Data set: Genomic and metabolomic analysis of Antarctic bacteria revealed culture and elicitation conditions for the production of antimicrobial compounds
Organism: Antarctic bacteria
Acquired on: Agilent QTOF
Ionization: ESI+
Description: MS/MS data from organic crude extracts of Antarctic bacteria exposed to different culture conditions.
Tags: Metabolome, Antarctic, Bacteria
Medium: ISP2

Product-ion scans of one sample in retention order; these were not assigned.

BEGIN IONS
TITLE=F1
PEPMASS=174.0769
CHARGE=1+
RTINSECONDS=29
51.0038 100
53.0078 22
55.0204 20
55.9296 10
65.0067 99
65.0299 17
66.0134 42
68.0161 25
72.9236 46
77.0041 57
92.0182 9
END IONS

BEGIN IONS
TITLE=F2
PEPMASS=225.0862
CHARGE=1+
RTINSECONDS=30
51.0168 24
52.0225 29
53.0311 23
55.0101 10
55.9260 7
56.9586 14
66.0353 10
78.0235 100
79.0303 17
80.0396 26
81.9452 8
93.0349 25
96.0294 8
152.0434 7
END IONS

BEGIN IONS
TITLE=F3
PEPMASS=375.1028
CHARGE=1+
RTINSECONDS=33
52.9970 53
53.0344 16
55.0127 100
70.0578 94
73.0209 37
79.0460 16
86.0808 24
88.0288 39
94.0563 15
96.0355 15
98.0141 29
98.9972 57
109.0649 50
124.0212 13
END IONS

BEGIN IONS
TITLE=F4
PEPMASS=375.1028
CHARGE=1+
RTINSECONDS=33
52.9923 100
53.0313 10
55.0083 50
56.0189 11
68.0383 13
70.0531 48
71.0009 10
73.0145 25
80.0362 31
83.0316 19
98.9906 19
109.0584 14
124.0190 17
142.0601 10
END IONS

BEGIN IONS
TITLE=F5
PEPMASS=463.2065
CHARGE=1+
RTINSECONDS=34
55.0100 8
57.0256 9
77.0278 14
79.0447 12
80.0412 25
91.0434 23
95.0367 8
105.0567 19
106.0172 11
107.0730 8
119.0690 7
123.0394 100
124.0423 8
131.0672 8
END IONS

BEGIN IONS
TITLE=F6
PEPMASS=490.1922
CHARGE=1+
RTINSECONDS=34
69.0237 4
80.0137 3
95.0754 4
108.0424 26
119.0701 5
120.0403 6
121.0498 5
121.0668 3
135.0155 7
152.0368 5
162.0570 7
163.0470 6
190.0510 100
191.0519 17
END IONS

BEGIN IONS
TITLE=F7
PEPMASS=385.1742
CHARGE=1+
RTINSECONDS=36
65.0318 25
77.0298 100
78.0242 19
79.0451 22
80.0389 18
91.0439 58
103.0424 46
104.0440 7
105.0574 27
115.0430 17
119.0356 14
121.0495 13
123.0415 22
128.0486 18
END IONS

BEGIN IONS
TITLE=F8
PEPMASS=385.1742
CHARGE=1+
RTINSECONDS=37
51.0178 10
65.0305 19
77.0300 100
78.0285 10
91.0436 61
102.0335 12
103.0414 22
105.0570 21
106.0166 14
115.0413 20
116.0468 12
119.0354 11
128.0456 12
131.0312 20
END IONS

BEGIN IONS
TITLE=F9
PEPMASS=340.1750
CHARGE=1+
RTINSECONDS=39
77.0384 34
91.0543 52
94.0627 55
105.0689 63
115.0523 41
117.0668 58
128.0599 100
129.0685 95
130.0661 48
133.0626 29
136.0738 44
141.0673 45
147.0773 32
159.0647 36
END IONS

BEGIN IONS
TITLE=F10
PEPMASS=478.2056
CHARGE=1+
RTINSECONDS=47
55.0060 8
69.0213 8
78.0177 24
83.0310 16
91.0350 14
103.0311 9
105.0488 27
121.0492 12
123.0188 48
128.0323 13
138.0262 100
139.0269 12
146.0416 8
147.0167 8
END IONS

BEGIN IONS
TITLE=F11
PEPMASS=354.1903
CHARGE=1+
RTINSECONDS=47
52.9930 60
53.0276 97
57.0230 50
60.0313 100
79.0365 71
91.0351 91
105.0446 52
123.0425 54
127.0249 53
128.0366 77
129.0414 55
136.0477 56
141.0415 52
144.0513 59
END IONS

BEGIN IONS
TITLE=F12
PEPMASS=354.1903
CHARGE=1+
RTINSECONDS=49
52.9913 58
53.0285 43
55.0435 38
56.0377 42
77.0248 39
79.0365 35
91.0334 100
105.0471 69
115.0325 35
122.0339 39
131.0585 40
141.0361 40
144.0475 55
158.0645 37
END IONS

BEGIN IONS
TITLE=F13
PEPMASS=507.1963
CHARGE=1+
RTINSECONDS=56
143.0394 47
143.0513 43
144.0541 90
146.0633 49
156.0484 51
157.0570 60
158.0601 86
169.0600 41
170.0612 45
171.0686 62
174.0528 55
184.0344 48
186.0883 43
199.0549 100
END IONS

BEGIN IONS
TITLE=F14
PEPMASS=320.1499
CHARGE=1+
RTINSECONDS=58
53.0285 29
71.0358 29
77.0244 48
91.0361 33
115.0316 51
127.0284 49
128.0364 84
129.0397 25
130.0391 100
143.0453 49
144.0492 53
146.0350 26
154.0323 38
156.0514 44
END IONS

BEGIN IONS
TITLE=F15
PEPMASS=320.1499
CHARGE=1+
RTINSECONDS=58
53.0271 29
71.0362 27
77.0243 27
91.0370 48
115.0328 45
117.0472 41
127.0287 63
128.0393 79
129.0447 80
130.0398 53
144.0543 100
146.0285 30
156.0536 44
167.0398 44
END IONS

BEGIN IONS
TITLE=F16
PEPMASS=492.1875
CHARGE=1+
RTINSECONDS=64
52.9956 53
55.0106 29
57.0274 28
68.0416 37
69.0258 28
78.0243 28
91.0425 36
96.0342 34
98.9958 99
105.0568 75
119.0724 25
124.0240 100
131.0697 35
159.0625 31
END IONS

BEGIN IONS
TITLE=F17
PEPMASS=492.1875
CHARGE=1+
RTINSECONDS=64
52.9956 31
68.0400 28
69.0260 43
77.0281 26
80.0037 32
91.0456 28
98.9965 100
105.0573 51
119.0718 41
124.0258 48
131.0719 28
135.0654 33
159.0591 32
174.0444 24
END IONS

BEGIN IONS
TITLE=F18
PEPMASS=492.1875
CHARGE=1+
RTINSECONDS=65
52.9959 52
68.0403 63
69.0248 36
79.0440 36
91.0422 68
98.9964 79
105.0577 46
107.0370 53
119.0724 57
121.0501 39
124.0233 100
131.0684 49
133.0834 57
159.0598 55
END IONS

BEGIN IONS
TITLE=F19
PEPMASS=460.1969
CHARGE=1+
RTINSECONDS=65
77.0298 20
78.0248 33
79.0441 17
91.0441 67
103.0419 14
105.0583 27
107.0732 14
115.0407 18
119.0707 15
121.0501 14
131.0318 14
131.0701 15
135.0644 15
138.0387 100
END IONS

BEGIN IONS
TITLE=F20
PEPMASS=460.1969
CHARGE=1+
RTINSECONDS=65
55.0112 12
57.0267 17
65.0319 16
77.0303 18
78.0238 19
79.0453 17
91.0431 46
93.0564 15
105.0575 34
107.0733 17
119.0714 18
138.0390 100
139.0439 14
145.0467 14
END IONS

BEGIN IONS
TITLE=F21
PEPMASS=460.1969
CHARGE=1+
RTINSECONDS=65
77.0306 22
78.0267 20
79.0435 28
91.0435 100
93.0575 16
103.0419 16
105.0566 60
107.0732 15
115.0377 18
117.0547 20
119.0726 14
129.0542 15
131.0714 14
138.0393 96
END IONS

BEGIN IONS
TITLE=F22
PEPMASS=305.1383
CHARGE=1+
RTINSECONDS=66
55.0118 30
67.0472 21
68.9871 11
69.0247 12
77.0287 49
91.0429 100
95.0365 13
105.0577 13
115.0413 49
116.0498 20
117.0537 10
128.0461 28
129.0518 22
141.0507 20
END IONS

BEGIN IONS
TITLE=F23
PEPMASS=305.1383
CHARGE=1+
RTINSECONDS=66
55.0116 34
65.0337 36
67.0488 9
77.0297 25
83.0732 10
91.0438 100
104.0468 8
105.0586 13
115.0403 77
116.0486 17
128.0472 19
131.0304 8
141.0540 8
144.0348 9
END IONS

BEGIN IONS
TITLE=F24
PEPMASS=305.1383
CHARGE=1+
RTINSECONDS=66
55.0119 34
65.0304 33
67.0467 28
77.0287 71
78.0358 22
79.0462 28
91.0438 100
93.0513 17
103.0395 26
115.0403 74
116.0487 19
117.0567 21
144.0387 27
145.0455 19
END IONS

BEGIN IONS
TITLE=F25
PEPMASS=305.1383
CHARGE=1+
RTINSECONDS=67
51.0147 14
55.0100 28
65.0322 33
69.0238 17
77.0287 35
91.0432 100
92.0480 28
103.0419 17
105.0588 23
115.0409 83
116.0470 22
128.0450 36
141.0513 16
147.0228 15
END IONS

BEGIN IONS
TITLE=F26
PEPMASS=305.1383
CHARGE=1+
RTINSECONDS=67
55.0108 9
55.0477 8
65.0307 26
69.0265 7
77.0298 27
79.0457 18
81.0617 7
91.0437 100
115.0398 33
116.0465 15
117.0465 12
127.0372 9
131.0724 8
144.0379 12
END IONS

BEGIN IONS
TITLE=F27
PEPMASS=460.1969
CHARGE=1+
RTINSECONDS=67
77.0282 24
78.0256 15
79.0435 15
91.0431 61
105.0578 25
107.0739 16
116.0486 15
117.0556 14
121.0517 11
128.0489 13
129.0509 16
135.0626 15
138.0374 100
139.0416 13
END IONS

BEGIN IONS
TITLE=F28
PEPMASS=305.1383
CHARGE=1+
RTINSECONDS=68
55.0114 25
65.0313 11
67.0478 10
77.0294 100
91.0437 34
105.0571 29
115.0402 74
116.0468 16
117.0549 15
128.0483 15
129.0507 22
131.0698 14
137.0392 10
142.0550 13
END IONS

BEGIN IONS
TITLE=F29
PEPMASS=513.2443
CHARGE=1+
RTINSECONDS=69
56.0452 19
71.0409 21
79.0424 34
86.0870 31
91.0417 16
99.0435 54
105.0582 26
111.0425 100
119.0719 17
125.0563 33
133.0513 16
135.0640 27
151.0558 17
218.0877 17
END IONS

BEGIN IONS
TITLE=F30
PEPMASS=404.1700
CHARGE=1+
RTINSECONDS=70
55.0111 26
55.0480 8
57.0261 9
72.0353 100
73.0370 7
82.0190 13
91.0448 13
100.0280 30
115.0388 9
131.0694 7
144.0406 7
145.0455 8
145.0769 7
159.0618 8
END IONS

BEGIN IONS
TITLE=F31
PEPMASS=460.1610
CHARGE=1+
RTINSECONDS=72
69.0259 7
77.0288 9
78.0263 17
79.0450 9
91.0431 16
93.0584 9
94.0161 26
105.0571 18
107.0714 8
115.0440 11
121.0499 8
122.0094 100
140.0169 95
141.0204 11
END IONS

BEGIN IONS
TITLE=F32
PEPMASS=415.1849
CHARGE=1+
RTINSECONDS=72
55.0473 44
77.0283 30
78.0270 34
80.0396 43
91.0414 56
93.0574 33
96.0327 38
105.0559 93
121.0489 100
123.0398 94
129.0559 36
131.0306 45
135.0624 32
157.0460 32
END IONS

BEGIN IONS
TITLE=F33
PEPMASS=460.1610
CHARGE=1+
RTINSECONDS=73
78.0238 16
79.0446 16
91.0433 9
94.0155 10
95.0020 7
103.0401 13
105.0571 21
107.0705 10
115.0370 7
122.0087 70
128.0478 8
131.0703 9
140.0170 100
141.0525 9
END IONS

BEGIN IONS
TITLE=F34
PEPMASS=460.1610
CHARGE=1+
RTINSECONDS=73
66.0267 9
78.0248 10
79.0443 15
80.0030 9
91.0453 22
94.0163 16
105.0604 17
115.0395 10
122.0080 66
123.0059 8
125.0091 8
140.0183 100
145.0463 8
172.0658 8
END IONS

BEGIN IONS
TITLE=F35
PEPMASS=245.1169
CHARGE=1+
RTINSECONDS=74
51.0171 19
65.0311 24
77.0299 40
78.0365 18
89.0281 22
91.0433 100
102.0331 21
115.0407 85
116.0468 25
127.0405 30
128.0449 31
129.0542 21
150.0225 9
152.0363 12
END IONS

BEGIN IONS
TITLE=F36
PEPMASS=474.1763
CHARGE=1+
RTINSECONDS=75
52.9965 49
55.0122 14
57.0286 18
69.0255 12
79.0449 13
80.0043 19
91.0451 26
98.9974 100
107.0729 16
121.0512 16
131.0711 13
135.0669 15
149.0800 13
159.0633 13
END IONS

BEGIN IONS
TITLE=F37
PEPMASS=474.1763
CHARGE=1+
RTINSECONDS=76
52.9920 15
55.0068 13
57.0220 11
69.0196 12
91.0370 13
98.9888 100
105.0493 13
109.0452 10
119.0614 13
131.0608 13
135.0540 24
141.0420 12
149.0662 10
159.0490 12
END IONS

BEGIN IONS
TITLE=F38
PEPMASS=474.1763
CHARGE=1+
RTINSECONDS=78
57.0145 31
68.0264 61
69.0115 72
70.9890 30
78.0081 50
79.9869 54
91.0245 50
98.9756 92
119.0465 30
121.0245 42
123.9992 100
131.0424 31
145.0164 34
159.0280 36
END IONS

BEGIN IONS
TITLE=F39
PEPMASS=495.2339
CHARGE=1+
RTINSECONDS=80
56.0421 60
67.0459 36
69.0620 39
71.0393 47
74.0531 62
77.0317 31
84.0347 62
86.0859 82
91.0457 66
95.0750 34
105.0579 100
109.0523 31
117.0585 51
161.0692 41
END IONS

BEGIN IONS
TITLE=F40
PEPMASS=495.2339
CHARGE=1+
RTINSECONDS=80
56.0428 38
69.0608 67
71.0394 31
74.0517 31
79.0434 53
84.0340 45
86.0876 100
91.0455 58
99.0439 59
105.0586 81
117.0578 33
119.0718 30
131.0717 35
133.0497 33
END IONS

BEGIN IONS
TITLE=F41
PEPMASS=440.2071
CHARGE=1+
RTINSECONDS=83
51.0176 13
77.0290 100
79.0459 10
91.0417 75
93.0584 56
103.0416 73
105.0566 23
115.0438 11
120.0651 15
121.0503 63
122.0516 13
132.0657 10
162.0764 11
172.0893 13
END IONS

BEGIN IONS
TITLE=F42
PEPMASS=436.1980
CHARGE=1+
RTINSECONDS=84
81.0307 78
107.0276 30
108.0366 72
118.0222 24
145.0518 39
167.0524 23
170.0488 36
180.0363 26
181.0448 87
182.0466 37
185.0744 72
208.0512 100
221.0467 27
235.0575 97
END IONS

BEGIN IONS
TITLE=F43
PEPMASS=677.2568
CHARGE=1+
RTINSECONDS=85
82.0539 20
83.0372 23
98.0464 64
108.0412 17
126.0378 97
144.0466 41
155.0152 36
162.0339 48
208.0336 42
261.0404 100
262.0465 22
278.0670 17
289.0325 30
306.0536 19
END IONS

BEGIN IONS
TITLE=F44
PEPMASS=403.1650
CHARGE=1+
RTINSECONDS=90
81.0347 54
106.0272 18
107.0349 32
128.0342 27
152.0293 15
154.0462 14
167.0413 12
179.0388 100
180.0465 24
181.0594 13
206.0473 90
207.0486 29
233.0563 20
234.0399 11
END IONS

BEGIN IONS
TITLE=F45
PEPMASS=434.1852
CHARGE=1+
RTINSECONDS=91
81.0345 46
106.0270 29
107.0342 33
108.0420 31
128.0335 31
179.0381 60
181.0541 14
206.0459 100
207.0499 35
233.0522 36
234.0364 14
234.0556 14
261.0450 75
262.0455 16
END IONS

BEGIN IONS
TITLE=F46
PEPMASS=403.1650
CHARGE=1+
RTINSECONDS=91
81.0348 37
93.0325 12
106.0268 22
107.0368 25
108.0424 27
128.0354 30
152.0318 13
179.0382 100
180.0448 12
206.0466 78
207.0280 12
207.0512 16
233.0538 17
261.0450 18
END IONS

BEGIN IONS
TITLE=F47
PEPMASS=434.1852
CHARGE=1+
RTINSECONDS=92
81.0359 55
106.0287 100
107.0353 25
108.0446 33
128.0356 23
145.0588 20
179.0398 48
181.0567 19
206.0484 46
207.0519 20
208.0621 25
233.0520 24
261.0500 50
262.0477 16
END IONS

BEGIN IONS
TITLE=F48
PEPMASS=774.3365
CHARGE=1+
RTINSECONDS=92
108.0423 16
123.0278 34
151.0230 19
162.0122 15
163.0449 15
189.0680 16
207.0750 18
261.0489 59
262.0496 23
289.0390 100
290.0453 18
306.0605 18
334.0569 25
386.1173 17
END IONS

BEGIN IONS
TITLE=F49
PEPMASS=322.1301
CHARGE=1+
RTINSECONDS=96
54.0283 21
68.0425 15
77.0311 21
81.0349 100
82.0432 56
83.0507 14
93.0332 15
97.0272 10
103.0413 35
107.0379 18
108.0418 25
109.0504 16
110.0576 10
130.0487 61
END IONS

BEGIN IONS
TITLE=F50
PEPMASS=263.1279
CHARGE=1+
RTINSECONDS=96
51.0158 24
53.0315 16
55.0119 17
55.0489 18
65.0303 28
67.0471 23
77.0295 79
79.0444 32
91.0442 100
93.0571 19
115.0391 80
116.0435 20
128.0460 38
141.0550 30
END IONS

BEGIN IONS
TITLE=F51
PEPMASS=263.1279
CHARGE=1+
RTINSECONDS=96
67.0467 16
69.0268 20
77.0309 70
79.0459 31
91.0441 69
105.0605 15
109.0577 15
115.0412 100
116.0502 30
117.0582 16
128.0507 42
129.0517 26
141.0545 16
168.0325 14
END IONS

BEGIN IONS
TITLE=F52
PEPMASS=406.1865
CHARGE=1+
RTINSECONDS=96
53.0326 26
69.0252 38
77.0276 31
79.0434 25
91.0443 100
105.0574 60
106.0585 32
116.0494 30
119.0714 25
127.0377 27
129.0566 46
130.0513 57
131.0557 27
144.0672 42
END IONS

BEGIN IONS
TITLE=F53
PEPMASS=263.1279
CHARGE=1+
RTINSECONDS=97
51.0028 27
55.0313 19
65.0109 24
67.0270 38
77.0081 81
79.0235 14
91.0171 93
105.0249 20
115.0068 100
116.0134 56
128.0095 42
129.0159 21
141.0122 43
156.0244 18
END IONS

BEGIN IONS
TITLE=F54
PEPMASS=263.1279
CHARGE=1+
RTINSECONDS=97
51.0161 12
53.0323 32
55.0475 14
65.0295 16
67.0434 25
77.0290 59
79.0444 28
91.0431 100
103.0417 15
104.0480 14
115.0405 36
128.0481 22
141.0517 22
155.0669 12
END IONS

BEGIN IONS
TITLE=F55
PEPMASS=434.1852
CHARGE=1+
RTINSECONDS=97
81.0353 45
106.0274 32
107.0332 24
108.0431 23
128.0361 25
179.0395 84
180.0446 15
206.0481 100
207.0507 22
208.0608 17
233.0515 21
235.0669 27
261.0477 79
262.0435 26
END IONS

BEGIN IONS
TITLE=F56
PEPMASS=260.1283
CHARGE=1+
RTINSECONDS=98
65.0135 35
77.0065 100
91.0161 82
105.0236 19
115.0061 86
116.0123 20
117.0158 26
127.0016 21
128.0088 76
129.0186 35
130.0126 30
141.0110 29
154.0012 35
156.0180 30
END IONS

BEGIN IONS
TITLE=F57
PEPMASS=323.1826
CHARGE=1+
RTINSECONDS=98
55.0139 59
55.0316 67
65.0321 76
77.0299 37
81.0328 75
81.0597 100
91.0456 100
95.0576 36
117.0547 45
123.0296 49
127.0408 36
130.0610 65
165.0556 53
179.0519 67
END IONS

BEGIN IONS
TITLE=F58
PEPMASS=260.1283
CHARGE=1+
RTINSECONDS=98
51.0173 32
77.0293 64
91.0442 88
101.0276 44
105.0571 30
115.0401 100
127.0395 31
128.0484 61
129.0535 24
130.0515 30
132.0630 32
141.0529 25
146.0830 27
152.0434 30
END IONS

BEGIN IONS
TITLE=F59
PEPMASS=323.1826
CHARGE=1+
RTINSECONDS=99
53.0298 83
65.0307 84
77.0274 52
79.0454 30
81.0356 70
91.0431 100
96.9206 31
104.0510 57
118.0516 35
129.0579 58
139.0198 76
171.0194 42
192.0387 40
220.0789 33
END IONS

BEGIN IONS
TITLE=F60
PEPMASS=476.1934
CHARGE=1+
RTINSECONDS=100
81.0446 19
107.0474 11
108.0556 18
128.0483 16
179.0585 19
206.0704 41
207.0533 15
207.0758 21
233.0798 34
234.0818 27
235.0939 18
261.0768 100
262.0800 28
263.0882 10
END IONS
